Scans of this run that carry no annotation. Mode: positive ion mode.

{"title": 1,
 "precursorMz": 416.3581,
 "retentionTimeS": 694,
 "peak_list": {"98.093": 0.23, "270.072": 0.02, "289.110": 0.02, "302.095": 0.02, "355.115": 0.02, "397.327": 0.06, "398.344": 0.02, "413.327": 0.06, "414.173": 0.03, "414.335": 1.00}}

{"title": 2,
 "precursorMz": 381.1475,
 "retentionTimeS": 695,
 "peak_list": {"103.057": 0.36, "104.060": 0.39, "130.063": 0.37, "333.151": 0.31, "346.147": 0.28, "362.140": 0.44, "363.188": 1.00, "364.139": 0.58, "366.129": 0.41, "379.167": 0.81}}

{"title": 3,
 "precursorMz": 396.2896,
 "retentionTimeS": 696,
 "peak_list": {"98.093": 0.08, "117.067": 0.02, "269.149": 0.05, "270.157": 0.04, "341.253": 0.01, "362.066": 0.01, "378.181": 0.01, "394.138": 0.02, "394.283": 0.02, "396.288": 1.00}}

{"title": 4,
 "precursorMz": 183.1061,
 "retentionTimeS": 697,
 "peak_list": {"91.048": 0.70, "97.064": 0.34, "103.053": 0.76, "107.062": 0.66, "109.096": 1.00, "113.053": 0.67, "115.052": 0.49, "127.114": 0.42, "137.092": 0.34, "151.087": 0.44}}

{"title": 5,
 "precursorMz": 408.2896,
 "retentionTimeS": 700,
 "peak_list": {"98.092": 0.26, "109.096": 0.02, "364.243": 0.02, "366.257": 0.04, "380.261": 0.02, "392.250": 0.03, "393.267": 0.03, "394.268": 0.07, "395.279": 0.06, "408.288": 1.00}}

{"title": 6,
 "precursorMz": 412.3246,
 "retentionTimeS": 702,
 "peak_list": {"98.094": 0.45, "99.096": 0.04, "107.084": 0.01, "109.097": 0.01, "126.126": 0.04, "131.083": 0.01, "396.291": 0.03, "397.295": 0.02, "410.306": 0.32, "412.323": 1.00}}

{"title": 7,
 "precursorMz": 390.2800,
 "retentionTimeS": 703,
 "peak_list": {"105.062": 0.02, "111.050": 0.02, "117.062": 0.01, "120.077": 0.08, "121.078": 0.03, "122.090": 0.03, "130.069": 0.02, "371.175": 0.02, "388.167": 0.01, "390.276": 1.00}}

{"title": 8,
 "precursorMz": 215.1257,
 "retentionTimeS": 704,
 "peak_list": {"103.050": 0.47, "109.075": 1.00, "110.075": 0.35, "115.051": 0.36, "116.036": 0.16, "117.080": 0.16, "129.061": 0.30, "130.064": 0.25, "135.094": 0.16, "137.073": 0.31}}

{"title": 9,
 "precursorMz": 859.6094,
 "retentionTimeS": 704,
 "peak_list": {"264.080": 0.04, "410.294": 0.06, "411.306": 0.05, "412.318": 1.00, "413.325": 0.62, "414.329": 0.23, "415.346": 0.03, "415.440": 0.03, "493.149": 0.04, "523.179": 0.03}}

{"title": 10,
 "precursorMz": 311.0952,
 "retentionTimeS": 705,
 "peak_list": {"123.080": 0.24, "124.017": 0.06, "124.083": 0.05, "277.103": 0.04, "278.118": 0.15, "283.101": 1.00, "284.105": 0.22, "285.099": 0.07, "309.164": 0.24, "311.099": 0.41}}

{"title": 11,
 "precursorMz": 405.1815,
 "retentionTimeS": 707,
 "peak_list": {"130.070": 0.06, "261.094": 0.05, "270.081": 0.04, "283.108": 1.00, "284.110": 0.12, "321.169": 0.04, "386.234": 0.04, "387.185": 0.04, "388.209": 0.06, "403.292": 0.05}}

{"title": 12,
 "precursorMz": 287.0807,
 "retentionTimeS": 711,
 "peak_list": {"98.055": 0.06, "104.053": 0.08, "106.047": 0.06, "258.107": 0.09, "259.084": 0.07, "268.105": 0.13, "270.106": 0.13, "283.102": 0.19, "285.123": 1.00, "287.083": 0.21}}

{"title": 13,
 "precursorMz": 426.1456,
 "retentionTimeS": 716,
 "peak_list": {"96.041": 0.23, "98.093": 0.37, "122.086": 0.12, "269.084": 0.31, "294.098": 0.26, "295.097": 0.11, "324.143": 0.10, "408.147": 0.18, "410.306": 0.12, "424.282": 1.00}}

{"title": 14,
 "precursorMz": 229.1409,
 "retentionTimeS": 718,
 "peak_list": {"94.063": 0.04, "95.062": 0.04, "96.066": 0.05, "105.033": 0.15, "107.051": 1.00, "108.058": 0.12, "121.074": 0.57, "122.083": 0.63, "123.091": 0.25, "135.088": 0.04}}

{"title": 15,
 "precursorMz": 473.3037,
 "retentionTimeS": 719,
 "peak_list": {"117.057": 0.03, "294.124": 0.03, "312.263": 0.03, "356.255": 0.16, "357.253": 0.05, "382.312": 0.08, "383.314": 0.04, "412.289": 0.04, "428.292": 0.06, "473.299": 1.00}}

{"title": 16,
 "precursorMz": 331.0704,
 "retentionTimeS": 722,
 "peak_list": {"95.080": 0.93, "111.036": 0.90, "130.064": 0.76, "284.088": 0.82, "286.116": 0.79, "295.141": 0.80, "296.183": 0.92, "313.158": 0.90, "314.179": 0.97, "329.106": 1.00}}

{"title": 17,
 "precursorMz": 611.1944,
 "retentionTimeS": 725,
 "peak_list": {"277.092": 0.32, "278.095": 0.06, "295.120": 0.09, "315.114": 0.04, "317.091": 1.00, "318.095": 0.13, "319.108": 0.10, "342.137": 0.05, "432.185": 0.06, "575.207": 0.05}}

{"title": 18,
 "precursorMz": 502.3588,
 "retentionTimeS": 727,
 "peak_list": {"277.097": 0.62, "288.106": 1.00, "289.115": 0.50, "293.095": 0.49, "311.200": 0.42, "317.099": 0.45, "320.196": 0.66, "390.137": 0.46, "485.336": 0.46, "500.242": 0.47}}

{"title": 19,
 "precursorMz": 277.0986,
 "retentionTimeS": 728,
 "peak_list": {"103.053": 0.20, "105.073": 0.15, "106.084": 0.08, "109.084": 0.08, "116.059": 0.08, "131.062": 0.07, "142.067": 0.09, "261.109": 0.14, "275.141": 0.08, "277.099": 1.00}}

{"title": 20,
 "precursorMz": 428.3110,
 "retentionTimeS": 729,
 "peak_list": {"260.229": 0.03, "266.084": 0.03, "399.311": 0.03, "410.149": 0.03, "410.290": 0.05, "411.295": 0.04, "412.167": 0.03, "412.311": 0.03, "426.310": 0.11, "428.316": 1.00}}

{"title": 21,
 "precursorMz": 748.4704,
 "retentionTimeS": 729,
 "peak_list": {"325.092": 0.03, "332.048": 0.02, "365.080": 0.02, "381.149": 0.03, "403.128": 0.04, "454.154": 0.03, "745.177": 0.02, "746.259": 0.03, "746.447": 0.11, "748.460": 1.00}}

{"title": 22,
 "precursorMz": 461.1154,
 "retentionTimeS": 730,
 "peak_list": {"106.067": 0.14, "130.061": 0.18, "296.114": 0.14, "298.069": 0.14, "329.122": 0.17, "425.164": 0.14, "458.320": 0.20, "459.212": 0.13, "459.249": 0.17, "461.114": 1.00}}

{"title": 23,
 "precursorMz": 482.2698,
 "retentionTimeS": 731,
 "peak_list": {"98.093": 0.09, "105.063": 0.01, "302.100": 0.02, "360.052": 0.02, "452.270": 0.03, "454.277": 0.02, "464.208": 0.02, "466.246": 0.02, "480.271": 0.04, "482.270": 1.00}}

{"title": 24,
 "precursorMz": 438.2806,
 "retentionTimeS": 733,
 "peak_list": {"105.064": 0.05, "110.068": 0.14, "130.061": 0.04, "268.107": 0.04, "296.124": 0.05, "302.116": 0.04, "312.203": 0.04, "332.122": 0.04, "436.262": 0.07, "438.286": 1.00}}

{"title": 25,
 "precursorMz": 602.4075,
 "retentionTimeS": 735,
 "peak_list": {"98.091": 0.05, "147.123": 0.02, "274.159": 0.02, "295.143": 0.02, "313.149": 0.02, "352.083": 0.02, "398.336": 0.04, "600.252": 0.02, "600.496": 0.02, "602.404": 1.00}}

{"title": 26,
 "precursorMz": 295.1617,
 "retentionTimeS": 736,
 "peak_list": {"103.049": 0.76, "108.053": 0.19, "112.034": 0.28, "115.051": 0.23, "257.787": 0.20, "265.049": 0.19, "267.158": 0.22, "277.088": 1.00, "280.136": 0.24, "293.251": 0.20}}

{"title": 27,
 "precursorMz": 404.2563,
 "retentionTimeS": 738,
 "peak_list": {"95.058": 0.03, "117.058": 0.03, "130.061": 0.03, "160.079": 0.02, "273.102": 0.03, "374.183": 0.02, "376.127": 0.02, "387.200": 0.03, "388.117": 0.02, "404.255": 1.00}}

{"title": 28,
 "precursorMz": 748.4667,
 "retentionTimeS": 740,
 "peak_list": {"98.092": 0.01, "602.418": 0.01, "748.462": 1.00}}

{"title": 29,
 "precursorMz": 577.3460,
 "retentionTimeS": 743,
 "peak_list": {"110.070": 0.48, "122.070": 0.17, "123.076": 0.28, "124.084": 0.20, "281.106": 0.38, "283.129": 0.20, "559.337": 1.00, "560.337": 0.30, "561.334": 0.25, "577.339": 0.80}}

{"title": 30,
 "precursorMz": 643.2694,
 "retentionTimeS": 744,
 "peak_list": {"121.061": 0.15, "313.135": 0.13, "325.111": 0.17, "327.127": 0.14, "346.121": 0.13, "462.191": 1.00, "463.184": 0.14, "464.198": 0.14, "488.167": 0.18, "596.230": 0.14}}

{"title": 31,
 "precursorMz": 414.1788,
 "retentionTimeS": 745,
 "peak_list": {"98.094": 0.11, "103.053": 0.04, "334.139": 0.03, "354.153": 0.07, "355.171": 0.03, "377.263": 0.03, "396.325": 0.14, "397.173": 0.04, "412.320": 1.00, "414.183": 0.09}}

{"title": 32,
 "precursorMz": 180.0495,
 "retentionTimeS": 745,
 "peak_list": {"91.050": 0.50, "94.058": 0.47, "107.059": 0.48, "109.003": 1.00, "115.047": 0.41, "118.056": 0.42, "121.074": 0.90, "124.054": 0.46, "139.079": 0.51, "142.066": 0.51}}

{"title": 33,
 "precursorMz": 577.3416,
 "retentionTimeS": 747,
 "peak_list": {"110.067": 0.28, "123.078": 0.31, "124.083": 0.20, "277.213": 0.23, "281.107": 0.20, "285.121": 0.17, "394.317": 0.47, "559.326": 1.00, "560.330": 0.34, "577.341": 0.83}}

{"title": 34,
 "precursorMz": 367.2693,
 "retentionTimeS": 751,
 "peak_list": {"96.044": 0.68, "106.997": 0.60, "121.046": 0.68, "122.071": 0.64, "144.052": 0.67, "308.103": 0.65, "322.177": 1.00, "324.094": 0.67, "332.143": 0.79, "365.267": 0.89}}

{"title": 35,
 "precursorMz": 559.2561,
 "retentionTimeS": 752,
 "peak_list": {"120.076": 0.81, "136.073": 0.35, "283.140": 0.57, "311.142": 0.65, "378.175": 1.00, "379.182": 0.27, "394.180": 0.66, "412.185": 0.55, "523.311": 0.36, "559.258": 0.51}}

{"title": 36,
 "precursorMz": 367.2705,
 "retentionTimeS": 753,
 "peak_list": {"117.075": 0.74, "257.118": 0.50, "292.125": 0.77, "305.117": 0.47, "308.156": 0.64, "309.097": 1.00, "310.111": 0.82, "323.131": 0.45, "347.092": 0.51, "365.245": 0.93}}

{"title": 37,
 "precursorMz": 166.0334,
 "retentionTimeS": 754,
 "peak_list": {"93.058": 0.53, "94.030": 0.42, "95.061": 0.56, "105.065": 0.88, "108.070": 0.92, "111.032": 0.53, "115.065": 0.37, "121.008": 1.00, "122.061": 0.57, "148.037": 0.67}}

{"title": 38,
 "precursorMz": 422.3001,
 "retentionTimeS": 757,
 "peak_list": {"120.074": 0.07, "130.064": 0.17, "286.119": 0.07, "295.148": 0.09, "315.100": 0.07, "388.268": 0.07, "403.233": 0.08, "404.289": 0.24, "420.271": 0.09, "422.304": 1.00}}

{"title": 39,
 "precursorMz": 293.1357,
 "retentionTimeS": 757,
 "peak_list": {"101.059": 1.00, "103.053": 0.37, "105.051": 0.34, "106.065": 0.32, "107.063": 0.34, "120.070": 0.89, "130.078": 0.67, "160.105": 0.38, "185.039": 0.34, "250.107": 0.34}}

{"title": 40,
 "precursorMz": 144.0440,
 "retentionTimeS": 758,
 "peak_list": {"112.018": 1.00, "113.029": 0.85, "114.026": 0.12, "118.060": 0.42, "144.043": 0.33}}

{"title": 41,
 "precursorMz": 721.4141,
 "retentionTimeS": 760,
 "peak_list": {"130.068": 0.03, "351.180": 0.06, "369.127": 0.02, "373.157": 0.17, "374.153": 0.05, "475.200": 0.02, "511.191": 0.02, "703.394": 0.02, "719.441": 0.03, "721.415": 1.00}}

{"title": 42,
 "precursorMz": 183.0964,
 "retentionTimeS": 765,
 "peak_list": {"95.081": 0.47, "97.023": 0.21, "103.049": 0.51, "105.076": 0.39, "107.054": 1.00, "109.063": 0.69, "110.100": 0.46, "119.081": 0.69, "124.110": 0.13, "124.975": 0.15}}

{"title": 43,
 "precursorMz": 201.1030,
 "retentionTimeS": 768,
 "peak_list": {"103.055": 0.58, "104.054": 0.28, "105.040": 0.43, "107.045": 0.41, "112.066": 0.24, "119.034": 1.00, "120.043": 0.40, "121.050": 0.41, "131.038": 0.27, "185.101": 0.24}}

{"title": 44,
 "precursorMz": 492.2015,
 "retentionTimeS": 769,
 "peak_list": {"122.034": 0.26, "137.061": 1.00, "279.101": 0.33, "311.127": 0.40, "325.109": 0.34, "352.200": 0.23, "463.191": 0.29, "474.196": 0.30, "490.265": 0.29, "492.197": 0.72}}

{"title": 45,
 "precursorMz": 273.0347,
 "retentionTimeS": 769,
 "peak_list": {"104.048": 1.00, "115.050": 0.88, "117.098": 0.67, "118.075": 0.83, "130.077": 0.65, "132.049": 0.82, "167.065": 0.58, "255.110": 0.64, "271.128": 0.74, "273.038": 0.76}}

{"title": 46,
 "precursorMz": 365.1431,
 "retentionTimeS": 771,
 "peak_list": {"117.064": 0.26, "118.063": 0.40, "130.061": 1.00, "144.085": 0.36, "269.104": 0.15, "273.112": 0.22, "295.218": 0.26, "317.129": 0.31, "331.216": 0.23, "363.258": 0.13}}

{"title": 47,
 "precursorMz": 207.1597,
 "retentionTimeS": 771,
 "peak_list": {"93.045": 0.57, "107.076": 0.90, "113.035": 0.40, "117.089": 0.43, "121.099": 0.37, "122.060": 0.49, "124.081": 1.00, "128.081": 0.51, "132.077": 0.44, "146.060": 0.33}}

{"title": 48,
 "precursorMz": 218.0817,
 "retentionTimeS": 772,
 "peak_list": {"104.045": 1.00, "109.070": 0.36, "109.979": 0.09, "115.044": 0.28, "116.062": 0.31, "118.068": 0.25, "119.052": 0.19, "133.067": 0.28, "139.044": 0.31}}

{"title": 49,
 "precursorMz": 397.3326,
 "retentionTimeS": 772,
 "peak_list": {"98.095": 0.77, "99.096": 0.08, "107.084": 0.03, "109.095": 0.03, "126.126": 0.09, "133.099": 0.02, "145.100": 0.04, "380.296": 0.05, "381.299": 0.04, "397.330": 1.00}}

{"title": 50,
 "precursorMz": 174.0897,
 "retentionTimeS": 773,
 "peak_list": {"93.064": 0.36, "95.080": 0.39, "103.059": 0.24, "113.021": 0.29, "114.048": 0.31, "115.055": 1.00, "119.059": 0.25, "130.058": 0.27, "132.088": 0.28, "143.066": 0.28}}

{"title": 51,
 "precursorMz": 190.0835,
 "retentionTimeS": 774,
 "peak_list": {"89.035": 0.54, "95.084": 0.47, "102.040": 0.82, "104.044": 0.50, "106.063": 0.50, "115.056": 1.00, "117.058": 0.80, "130.071": 0.73, "140.054": 0.50, "144.072": 0.48}}

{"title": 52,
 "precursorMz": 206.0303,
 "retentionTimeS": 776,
 "peak_list": {"95.010": 0.11, "95.064": 0.11, "108.021": 0.08, "111.042": 0.07, "111.982": 0.18, "115.046": 0.08, "120.037": 0.18, "121.026": 1.00, "124.072": 0.11, "154.060": 0.08}}

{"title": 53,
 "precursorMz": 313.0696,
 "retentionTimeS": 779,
 "peak_list": {"100.067": 0.02, "121.024": 0.04, "128.053": 0.03, "269.033": 0.05, "270.054": 0.03, "294.173": 0.03, "297.036": 0.07, "298.046": 0.31, "299.045": 0.05, "313.071": 1.00}}

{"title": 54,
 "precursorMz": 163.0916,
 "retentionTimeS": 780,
 "peak_list": {"65.385": 0.12, "74.118": 0.12, "105.066": 1.00, "105.258": 0.07, "106.269": 0.12}}

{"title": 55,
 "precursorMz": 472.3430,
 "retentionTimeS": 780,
 "peak_list": {"106.062": 0.31, "117.069": 0.30, "118.063": 0.58, "130.065": 0.36, "132.079": 0.40, "134.065": 0.26, "144.079": 1.00, "190.088": 0.20, "296.143": 0.65, "470.250": 0.51}}

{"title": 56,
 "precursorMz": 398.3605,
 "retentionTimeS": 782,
 "peak_list": {"98.093": 0.28, "99.096": 0.04, "396.326": 1.00}}

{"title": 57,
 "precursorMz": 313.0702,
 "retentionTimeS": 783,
 "peak_list": {"103.050": 0.03, "105.064": 0.04, "121.030": 0.03, "269.045": 0.05, "293.125": 0.03, "298.046": 0.28, "299.045": 0.03, "300.056": 0.04, "311.117": 0.03, "313.070": 1.00}}

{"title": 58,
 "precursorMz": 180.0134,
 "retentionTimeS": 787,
 "peak_list": {"93.047": 0.19, "95.010": 1.00, "96.020": 0.22, "105.089": 0.25, "108.058": 0.26, "110.058": 0.20, "111.981": 0.41, "118.060": 0.25, "122.066": 0.26, "130.002": 0.38}}

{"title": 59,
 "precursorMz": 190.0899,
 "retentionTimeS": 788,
 "peak_list": {"91.050": 0.20, "102.045": 0.59, "103.050": 0.39, "115.053": 0.37, "117.062": 0.24, "128.050": 0.09, "129.053": 0.29, "130.064": 1.00, "133.052": 0.18, "144.080": 0.24}}

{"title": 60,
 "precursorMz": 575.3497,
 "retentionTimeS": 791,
 "peak_list": {"105.066": 0.03, "110.074": 0.04, "122.064": 0.02, "123.079": 0.08, "124.085": 0.08, "282.111": 0.05, "283.123": 0.04, "559.336": 0.05, "560.324": 0.02, "575.349": 1.00}}

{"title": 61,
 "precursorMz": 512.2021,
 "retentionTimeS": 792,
 "peak_list": {"282.105": 0.09, "283.150": 0.09, "310.097": 0.52, "311.118": 0.12, "312.105": 0.09, "332.265": 0.13, "356.095": 0.11, "495.164": 0.16, "510.197": 0.16, "512.204": 1.00}}

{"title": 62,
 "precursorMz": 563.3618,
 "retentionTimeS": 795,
 "peak_list": {"264.114": 0.03, "287.143": 0.04, "326.089": 0.04, "375.111": 0.04, "422.124": 0.03, "471.185": 0.04, "517.321": 0.03, "560.390": 0.04, "561.307": 0.09, "563.358": 1.00}}

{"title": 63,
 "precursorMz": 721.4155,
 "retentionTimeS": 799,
 "peak_list": {"311.116": 0.05, "317.248": 0.05, "351.190": 0.07, "369.207": 0.06, "373.150": 0.07, "393.225": 0.05, "396.222": 0.05, "398.337": 0.06, "706.522": 0.06, "721.413": 1.00}}

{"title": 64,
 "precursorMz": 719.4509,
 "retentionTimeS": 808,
 "peak_list": {"326.126": 0.06, "333.104": 0.07, "369.231": 0.08, "371.223": 1.00, "372.223": 0.23, "373.201": 0.08, "395.242": 0.07, "402.137": 0.06, "412.246": 0.15, "432.157": 0.06}}

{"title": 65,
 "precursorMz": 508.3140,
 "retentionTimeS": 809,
 "peak_list": {"121.062": 0.80, "299.130": 0.20, "325.108": 0.28, "326.074": 0.22, "351.081": 1.00, "361.128": 0.20, "490.155": 0.26, "491.280": 0.38, "506.199": 0.47, "506.301": 0.35}}

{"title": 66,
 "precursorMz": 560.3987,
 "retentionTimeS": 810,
 "peak_list": {"297.139": 0.49, "312.148": 0.55, "347.150": 0.45, "352.141": 0.51, "381.175": 0.75, "427.189": 0.55, "443.086": 0.49, "525.876": 0.49, "543.374": 0.48, "558.311": 1.00}}

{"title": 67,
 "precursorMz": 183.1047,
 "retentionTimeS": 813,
 "peak_list": {"91.908": 0.39, "93.064": 0.41, "95.051": 1.00, "97.033": 0.71, "103.046": 0.45, "105.060": 0.41, "109.080": 0.65, "115.036": 0.42, "121.068": 0.52, "123.065": 0.44}}

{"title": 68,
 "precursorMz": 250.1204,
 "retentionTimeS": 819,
 "peak_list": {"99.038": 0.10, "107.035": 1.00, "108.045": 0.25, "109.050": 0.41, "114.022": 0.10, "121.031": 0.11, "134.050": 0.70, "149.997": 0.15, "165.037": 0.10, "182.052": 0.40}}

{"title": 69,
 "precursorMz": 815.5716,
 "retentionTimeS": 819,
 "peak_list": {"355.256": 0.77, "356.254": 0.18, "373.270": 1.00, "374.270": 0.46, "375.075": 0.10, "391.289": 0.13, "410.142": 0.11, "413.114": 0.12, "495.187": 0.10, "512.154": 0.10}}

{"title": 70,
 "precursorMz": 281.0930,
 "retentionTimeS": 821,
 "peak_list": {"104.044": 0.06, "105.035": 0.06, "106.062": 0.15, "117.056": 0.21, "118.055": 0.04, "131.066": 0.04, "253.102": 0.04, "254.088": 0.03, "263.083": 0.14, "281.091": 1.00}}

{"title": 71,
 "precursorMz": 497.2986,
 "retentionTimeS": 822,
 "peak_list": {"285.156": 0.06, "301.092": 0.04, "323.099": 0.03, "334.109": 0.04, "375.079": 0.04, "385.136": 0.04, "389.273": 0.03, "480.225": 0.04, "495.206": 0.37, "497.295": 1.00}}

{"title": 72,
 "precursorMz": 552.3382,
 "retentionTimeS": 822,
 "peak_list": {"268.172": 0.50, "298.104": 0.52, "307.137": 0.50, "361.141": 0.49, "377.131": 0.67, "388.177": 0.78, "423.107": 0.52, "532.179": 0.52, "535.325": 1.00, "550.296": 0.74}}

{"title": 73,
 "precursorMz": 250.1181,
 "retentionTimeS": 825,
 "peak_list": {"91.046": 0.36, "105.069": 0.29, "107.035": 0.97, "109.047": 0.31, "111.040": 0.55, "116.049": 1.00, "125.001": 0.27, "130.038": 0.37, "134.044": 0.38, "144.038": 0.55}}

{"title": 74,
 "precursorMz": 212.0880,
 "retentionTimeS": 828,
 "peak_list": {"98.055": 0.09, "100.069": 0.05, "107.080": 0.07, "113.038": 0.36, "114.036": 0.15, "115.052": 0.20, "116.051": 0.07, "140.049": 1.00, "141.054": 0.06, "167.060": 0.06}}

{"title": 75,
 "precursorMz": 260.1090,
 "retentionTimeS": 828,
 "peak_list": {"103.052": 0.18, "115.053": 0.26, "116.053": 0.08, "117.066": 0.05, "120.073": 0.05, "127.084": 0.06, "129.061": 0.04, "130.067": 0.24, "143.069": 0.10, "260.108": 1.00}}

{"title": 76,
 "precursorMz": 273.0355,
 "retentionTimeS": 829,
 "peak_list": {"89.035": 0.12, "107.060": 0.05, "111.985": 0.30, "116.048": 1.00, "129.993": 0.26, "130.064": 0.06, "131.988": 0.04, "144.047": 0.48, "145.058": 0.06, "273.035": 0.18}}

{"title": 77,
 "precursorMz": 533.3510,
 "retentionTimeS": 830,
 "peak_list": {"130.057": 0.02, "144.043": 0.02, "274.096": 0.02, "284.119": 0.10, "301.176": 0.02, "398.326": 0.02, "517.324": 0.02, "518.309": 0.02, "531.327": 0.03, "533.351": 1.00}}

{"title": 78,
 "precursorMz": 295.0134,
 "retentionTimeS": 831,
 "peak_list": {"91.059": 0.75, "93.023": 1.00, "94.066": 0.85, "109.095": 0.91, "119.078": 0.76, "122.031": 0.82, "124.107": 0.88, "131.991": 0.81, "293.239": 0.70, "295.011": 0.67}}

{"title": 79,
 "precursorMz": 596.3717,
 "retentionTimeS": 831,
 "peak_list": {"262.124": 0.30, "288.099": 0.31, "295.014": 0.41, "314.114": 0.32, "337.134": 0.34, "398.336": 1.00, "399.344": 0.28, "421.134": 0.36, "579.337": 0.49, "594.326": 0.54}}

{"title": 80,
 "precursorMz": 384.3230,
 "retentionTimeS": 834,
 "peak_list": {"98.093": 0.08, "99.099": 0.02, "107.034": 0.03, "109.100": 0.01, "134.046": 0.07, "182.049": 0.04, "250.106": 0.05, "382.154": 0.60, "382.334": 0.01, "384.324": 1.00}}

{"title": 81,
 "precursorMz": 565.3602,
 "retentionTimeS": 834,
 "peak_list": {"98.094": 0.18, "130.067": 0.29, "158.059": 0.37, "295.013": 1.00, "308.144": 0.16, "354.279": 0.94, "355.277": 0.17, "372.291": 0.62, "390.304": 0.38, "547.248": 0.15}}

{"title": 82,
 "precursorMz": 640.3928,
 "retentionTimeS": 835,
 "peak_list": {"93.068": 0.19, "121.062": 0.30, "273.034": 0.18, "291.240": 0.19, "295.023": 0.28, "308.141": 0.19, "382.153": 0.19, "429.225": 0.21, "623.355": 1.00, "624.362": 0.33}}

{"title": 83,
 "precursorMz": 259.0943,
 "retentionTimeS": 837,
 "peak_list": {"91.049": 0.93, "105.064": 0.81, "107.078": 0.39, "113.080": 0.41, "114.029": 1.00, "117.060": 0.78, "128.061": 0.78, "130.063": 0.39, "142.043": 0.41, "159.008": 0.42}}

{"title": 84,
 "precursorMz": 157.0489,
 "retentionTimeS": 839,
 "peak_list": {"90.947": 0.35, "99.011": 0.24, "102.046": 1.00, "127.946": 0.11, "130.057": 0.28}}

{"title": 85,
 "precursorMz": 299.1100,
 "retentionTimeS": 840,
 "peak_list": {"105.077": 0.17, "112.051": 0.09, "117.063": 0.10, "118.063": 0.09, "271.093": 0.10, "281.154": 0.10, "283.069": 0.12, "286.044": 0.10, "297.154": 0.21, "299.109": 1.00}}

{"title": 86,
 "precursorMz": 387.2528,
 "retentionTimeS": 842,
 "peak_list": {"118.058": 0.27, "127.075": 0.23, "273.094": 0.23, "288.107": 0.23, "299.189": 0.25, "351.222": 1.00, "369.151": 0.29, "370.226": 0.31, "385.189": 0.33, "385.335": 0.23}}

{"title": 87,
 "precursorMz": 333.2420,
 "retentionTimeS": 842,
 "peak_list": {"103.046": 0.11, "109.089": 0.10, "130.074": 0.08, "276.107": 0.08, "279.206": 0.32, "297.221": 1.00, "298.224": 0.18, "315.232": 0.15, "331.115": 0.08, "331.200": 0.10}}

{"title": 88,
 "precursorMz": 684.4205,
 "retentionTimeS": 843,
 "peak_list": {"295.224": 0.05, "297.216": 0.07, "315.231": 0.06, "316.237": 0.06, "333.249": 0.06, "334.243": 0.06, "353.231": 1.00, "354.236": 0.18, "436.241": 0.05, "667.385": 0.09}}

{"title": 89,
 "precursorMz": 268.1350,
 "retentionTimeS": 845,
 "peak_list": {"91.050": 0.14, "93.064": 0.03, "102.048": 0.05, "103.052": 1.00, "104.055": 0.10, "106.069": 0.02, "121.064": 0.33, "122.067": 0.04, "131.049": 0.30, "268.133": 0.08}}

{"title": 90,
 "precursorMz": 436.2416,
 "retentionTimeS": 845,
 "peak_list": {"109.064": 0.10, "130.062": 0.14, "277.223": 0.07, "287.122": 0.08, "311.177": 0.09, "406.139": 0.07, "419.214": 0.12, "434.196": 0.12, "434.312": 0.12, "436.239": 1.00}}

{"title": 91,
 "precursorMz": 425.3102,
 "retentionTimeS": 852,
 "peak_list": {"100.114": 0.50, "131.071": 0.46, "133.061": 0.50, "261.139": 0.55, "287.191": 0.49, "288.105": 0.45, "310.099": 0.50, "370.276": 0.83, "382.138": 0.62, "406.339": 1.00}}

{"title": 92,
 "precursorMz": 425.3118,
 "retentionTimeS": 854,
 "peak_list": {"335.238": 0.43, "336.241": 0.31, "352.259": 0.47, "353.257": 0.45, "370.273": 1.00, "371.272": 0.43, "382.128": 0.12, "388.282": 0.12, "406.302": 0.20, "408.295": 0.12}}

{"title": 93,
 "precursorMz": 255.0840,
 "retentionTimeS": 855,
 "peak_list": {"113.024": 0.14, "117.058": 0.15, "127.058": 0.15, "128.055": 0.48, "140.047": 0.21, "153.057": 0.18, "154.067": 1.00, "155.064": 0.84, "181.085": 0.20, "227.075": 0.34}}

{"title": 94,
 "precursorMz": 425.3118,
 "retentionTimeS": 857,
 "peak_list": {"335.239": 0.57, "336.231": 0.31, "352.263": 0.43, "353.256": 0.42, "370.271": 1.00, "371.282": 0.44, "372.275": 0.18, "388.280": 0.22, "406.301": 0.27, "407.288": 0.25}}

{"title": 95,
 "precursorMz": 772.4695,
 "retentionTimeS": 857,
 "peak_list": {"353.233": 0.65, "354.231": 0.44, "370.100": 0.28, "428.283": 0.76, "443.211": 0.40, "444.159": 0.37, "444.266": 1.00, "445.249": 0.42, "446.093": 0.24, "772.473": 0.61}}

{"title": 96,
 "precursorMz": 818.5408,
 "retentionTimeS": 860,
 "peak_list": {"353.218": 0.09, "354.211": 0.02, "357.113": 0.02, "413.305": 0.03, "466.329": 0.03, "470.290": 0.02, "488.298": 1.00, "489.304": 0.73, "490.298": 0.14}}

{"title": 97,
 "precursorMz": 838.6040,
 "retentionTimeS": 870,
 "peak_list": {"390.282": 0.06, "408.307": 0.07, "430.293": 0.70, "431.300": 1.00, "432.145": 0.09, "432.297": 0.61, "433.171": 0.06, "433.297": 0.15, "434.169": 0.08, "838.601": 0.19}}

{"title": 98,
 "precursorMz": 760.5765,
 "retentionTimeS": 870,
 "peak_list": {"351.214": 0.90, "352.214": 0.26, "353.230": 0.46, "354.266": 0.33, "372.295": 0.22, "390.294": 0.18, "408.309": 1.00, "409.313": 0.21, "430.294": 0.65, "431.295": 0.18}}

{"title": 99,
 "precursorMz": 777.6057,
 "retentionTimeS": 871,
 "peak_list": {"337.254": 0.36, "354.278": 0.60, "355.277": 0.20, "372.081": 0.51, "372.290": 0.31, "408.311": 1.00, "409.312": 0.40, "430.288": 0.17, "760.566": 0.24, "761.568": 0.19}}

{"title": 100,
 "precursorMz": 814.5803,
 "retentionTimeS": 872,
 "peak_list": {"319.243": 0.12, "337.250": 0.32, "354.279": 0.62, "355.283": 0.14, "372.296": 0.22, "390.295": 0.14, "408.311": 1.00, "409.203": 0.12, "409.313": 0.37, "430.288": 0.11}}

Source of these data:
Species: Bacteria (unidentified marine isolate)
Mass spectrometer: micrOTOF-Q II
Method: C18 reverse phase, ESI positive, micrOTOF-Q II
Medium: A1 liquid medium
Extract: ethyl acetate
Material: bacterial culture extract
Insecticidal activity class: C
Dataset: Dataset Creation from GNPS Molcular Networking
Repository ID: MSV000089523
